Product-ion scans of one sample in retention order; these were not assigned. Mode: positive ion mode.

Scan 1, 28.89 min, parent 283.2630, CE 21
mass       norm. int.
---------------------
202.078    100
283.263    40
167.946    14

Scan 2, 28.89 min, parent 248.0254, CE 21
mass       norm. int.
---------------------
248.025    100
202.078    65
57.939     14
178.844    13
199.129    12
154.016    11

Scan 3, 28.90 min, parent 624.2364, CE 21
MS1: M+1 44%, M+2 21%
mass       norm. int.
---------------------
202.078    100
624.236    55
239.094    33
369.124    32
221.084    30
495.974    23
295.104    22
170.856    22
211.004    21
608.858    18

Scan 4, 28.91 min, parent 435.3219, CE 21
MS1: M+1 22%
mass       norm. int.
---------------------
202.078    100
83.909     18
89.072     17
242.724    17
138.044    17
250.014    17
203.084    16
107.120    15
67.071     15
419.300    15
428.895    15
109.858    15

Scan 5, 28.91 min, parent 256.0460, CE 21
mass       norm. int.
---------------------
256.046    100
194.009    60
202.078    33

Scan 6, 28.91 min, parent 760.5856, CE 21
mass       norm. int.
---------------------
202.078    100
299.062    62
431.085    47
281.052    43
184.074    43
149.045    38
301.059    36
355.070    27
225.043    24
300.063    23
239.095    21
505.106    20
357.068    18
733.587    18
372.870    18
263.177    17
437.810    17
485.264    17
361.027    17
545.799    16
193.141    16
336.712    16
146.153    16
214.107    14

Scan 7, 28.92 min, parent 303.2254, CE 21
mass       norm. int.
---------------------
202.078    100
102.128    54
91.933     28
80.978     23
111.989    22
162.074    21
247.994    20

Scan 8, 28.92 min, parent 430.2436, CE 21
mass       norm. int.
---------------------
202.078    100
158.965    36
430.245    27
236.972    19
219.866    18
197.181    18

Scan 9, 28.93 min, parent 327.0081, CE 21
mass       norm. int.
---------------------
202.078    100
327.006    25
63.046     22
88.039     22

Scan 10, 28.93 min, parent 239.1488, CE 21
mass       norm. int.
---------------------
202.078    100
102.128    55
239.147    26
154.994    19
63.002     18
152.009    15

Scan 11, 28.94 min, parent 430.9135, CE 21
mass       norm. int.
---------------------
203.085    100
158.964    40
98.984     13
271.832    12
429.199    11
127.132    10
84.909     10
98.948     10

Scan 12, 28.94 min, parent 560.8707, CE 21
mass       norm. int.
---------------------
203.086    100
436.865    13
251.757    13
463.366    12
64.089     12
75.999     12
138.047    11
107.977    11
244.074    11

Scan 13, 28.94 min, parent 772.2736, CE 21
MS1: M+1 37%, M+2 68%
mass       norm. int.
---------------------
203.085    100
339.806    17
357.790    15
191.018    14
436.707    14
233.831    14
113.844    13
369.654    13
483.408    13
82.911     13

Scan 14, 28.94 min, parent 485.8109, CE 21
mass       norm. int.
---------------------
203.085    100
132.501    12
80.793     12
244.047    11
92.878     11
99.653     11
57.484     11

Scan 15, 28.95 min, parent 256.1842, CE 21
mass       norm. int.
---------------------
256.184    100
194.009    13
116.956    2
231.823    2
203.070    1

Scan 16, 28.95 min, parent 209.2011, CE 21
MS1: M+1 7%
mass       norm. int.
---------------------
209.201    100
110.007    2

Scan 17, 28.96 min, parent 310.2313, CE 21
mass       norm. int.
---------------------
310.231    100
207.186    35
125.107    24
64.946     18
74.967     17

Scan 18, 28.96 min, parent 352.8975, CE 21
mass       norm. int.
---------------------
235.734    100
304.081    95
103.946    94
114.147    91
196.230    91
98.867     87

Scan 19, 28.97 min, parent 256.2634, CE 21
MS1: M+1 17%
mass       norm. int.
---------------------
256.263    100
194.009    10
203.085    10

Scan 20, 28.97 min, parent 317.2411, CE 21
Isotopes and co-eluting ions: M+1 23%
mass       norm. int.
---------------------
102.128    100
299.161    43
253.321    37
80.044     33
207.904    31
191.939    31

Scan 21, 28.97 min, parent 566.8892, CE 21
mass       norm. int.
---------------------
202.066    100
481.226    59
323.172    58
166.014    51
314.892    51
457.331    48

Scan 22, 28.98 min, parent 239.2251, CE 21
mass       norm. int.
---------------------
102.128    100
131.120    72
133.065    71
234.981    71
133.086    66

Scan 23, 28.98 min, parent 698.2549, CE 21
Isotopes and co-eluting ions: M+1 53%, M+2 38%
mass       norm. int.
---------------------
698.255    100
203.085    90
295.104    37
221.085    33
225.043    22
239.095    20
149.045    19
153.202    18
460.833    17
510.270    15
324.759    15

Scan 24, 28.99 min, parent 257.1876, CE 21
mass       norm. int.
---------------------
257.187    100
83.991     12
85.967     12
195.009    10
200.797    10
96.933     10

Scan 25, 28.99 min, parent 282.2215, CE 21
mass       norm. int.
---------------------
203.086    100
282.222    77
58.355     19
158.680    17
259.676    17
85.875     16
214.675    15
72.542     15
63.295     15
51.307     15
96.372     14
56.766     13
57.485     13

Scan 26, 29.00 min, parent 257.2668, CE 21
mass       norm. int.
---------------------
257.267    100
203.085    46
186.106    7
57.030     6
73.004     6
139.109    6

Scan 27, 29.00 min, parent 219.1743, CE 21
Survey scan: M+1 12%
mass       norm. int.
---------------------
219.175    100
65.926     8
157.207    7

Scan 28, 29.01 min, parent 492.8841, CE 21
mass       norm. int.
---------------------
102.128    100
158.964    11
492.886    9
53.925     7
122.143    6
207.953    6

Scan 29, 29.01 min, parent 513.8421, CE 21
mass       norm. int.
---------------------
203.086    100
214.847    18
73.947     18
136.940    16
233.136    16
498.828    16
296.822    16
54.964     15
310.673    15
296.157    15
220.196    14

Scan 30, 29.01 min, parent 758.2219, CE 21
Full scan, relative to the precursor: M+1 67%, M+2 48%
mass       norm. int.
---------------------
758.221    100
299.062    31
429.088    14
355.071    12
503.107    11
359.029    10
415.036    9
281.051    9
239.095    6
149.045    6
221.084    5
344.976    5
184.073    4
167.056    4
225.043    4
285.009    3
724.375    2
341.018    2
469.762    2
681.758    2
193.186    2

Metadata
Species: Homo sapiens; human cytomegalovirus
Acquired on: Thermo Orbitrap Exploris 240
Study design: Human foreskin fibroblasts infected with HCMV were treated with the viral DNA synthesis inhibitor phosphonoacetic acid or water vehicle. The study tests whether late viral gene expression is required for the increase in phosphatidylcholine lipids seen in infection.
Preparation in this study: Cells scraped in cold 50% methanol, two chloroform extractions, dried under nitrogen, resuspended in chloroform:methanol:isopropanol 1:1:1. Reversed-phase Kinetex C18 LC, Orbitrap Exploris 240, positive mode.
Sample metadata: method: positive mode, reversed phase C18; time: 72 hours post infection; strain: primary human foreskin fibroblasts (HFF); material: cultured primary fibroblast cells; treatment: HCMV infection with vehicle (water)
Data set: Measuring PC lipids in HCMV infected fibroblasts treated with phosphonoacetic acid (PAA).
